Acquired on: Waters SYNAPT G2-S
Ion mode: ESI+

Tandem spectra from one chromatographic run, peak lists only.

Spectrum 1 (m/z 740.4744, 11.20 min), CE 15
# vs (above 50% of base peak)
89.0590	213.1086	527.9990	592.0476	621.3730	638.3786	665.9263	711.2990	713.5797	723.9548	724.0435	726.4502	726.5607	727.3223	728.9575	732.1400	738.6423	740.4702

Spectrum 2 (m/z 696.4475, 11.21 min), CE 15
# s (20-50%)
411.2465	465.9601	495.7102	553.3444	612.0266	668.4044	668.6658	679.0298	686.0392	686.4126	686.5566	687.1115	687.2737	691.8233	693.1289
# vs (above 50% of base peak)
89.0591	684.4462	685.2604

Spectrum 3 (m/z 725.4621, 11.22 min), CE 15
# s (20-50%)
388.0302	510.9775	531.5706	577.7603	625.7055	638.9080	644.3790	691.8391	694.6086	716.2749	718.6021	719.1118	723.9594
# vs (above 50% of base peak)
89.0593	694.8666	697.0945	723.5432	725.4579

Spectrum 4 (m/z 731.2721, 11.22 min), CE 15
# vs (above 50% of base peak)
89.0614	133.0862	412.2578	424.2580	434.0131	485.9658	496.8108	508.5067	599.9885	609.3782	619.1734	674.4156	693.6002	709.1418	711.9478	717.8550	718.0320	720.6537

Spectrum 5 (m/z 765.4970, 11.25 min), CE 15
# m (5-20%)
481.3022	729.7941	755.4603	760.3364
# s (20-50%)
502.6585	576.6785	700.4314	710.0702	720.4719	723.8782	736.9608	740.7934	744.3079	752.8750	755.1591	755.6416
# vs (above 50% of base peak)
752.4769	765.4877

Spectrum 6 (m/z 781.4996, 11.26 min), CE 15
# s (20-50%)
561.1336	625.3556	739.1300	746.2941	747.2646	748.2934	750.4637	752.6809	760.0456	764.0391	766.4993	767.4768	767.6646	767.8582	769.9915	770.2914	773.3229
# vs (above 50% of base peak)
781.5019

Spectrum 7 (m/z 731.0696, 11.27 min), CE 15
# vs (above 50% of base peak)
461.9382	500.7159	507.3182	510.3244	540.1324	661.1354	675.7248	687.2267	695.7490	701.0976	702.2731	707.4374	708.0947	714.1229	716.3803	717.4345	717.9538	718.9457

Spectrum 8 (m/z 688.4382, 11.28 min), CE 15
# s (20-50%)
548.8359	632.6319	646.1940	647.6434	667.7308	674.2258	677.0260	679.4227	680.2090
# vs (above 50% of base peak)
289.2424	520.2834	562.0303	627.5735	676.2309	679.5994	679.7569	685.4393	688.4332

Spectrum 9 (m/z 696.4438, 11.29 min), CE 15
# vs (above 50% of base peak)
431.2575	509.0788	522.6591	548.0067	570.3305	581.1188	611.3909	613.3601	618.6376	635.7310	638.8007	638.9971	664.3965	668.1810	680.9046	682.0193	694.7603	696.4349

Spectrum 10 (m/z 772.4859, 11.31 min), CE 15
# s (20-50%)
464.0440	490.0526	532.4855	577.3563	655.8832	685.5895	721.7513	740.8680	745.2856	751.9050	757.6237
# vs (above 50% of base peak)
745.3033	746.1505	751.1928	756.8309	760.7269	772.4768	772.4941

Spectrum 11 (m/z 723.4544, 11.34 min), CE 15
# m (5-20%)
73.0293	147.1014	179.1163	321.1976	464.5250	587.0346	662.6085	688.4319	697.1534	711.0952	711.2562	711.4465	714.1019	721.6899
# s (20-50%)
694.5991	719.6455
# vs (above 50% of base peak)
723.4458	723.4645

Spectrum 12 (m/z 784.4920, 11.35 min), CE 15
# s (20-50%)
485.9655	540.3377	605.7501	694.4360	702.4635	718.8185	741.4598	748.9626	749.8729	760.3191	766.4423	770.6744	772.8773	775.3800
# vs (above 50% of base peak)
184.0734	772.8992	773.4781	784.4879
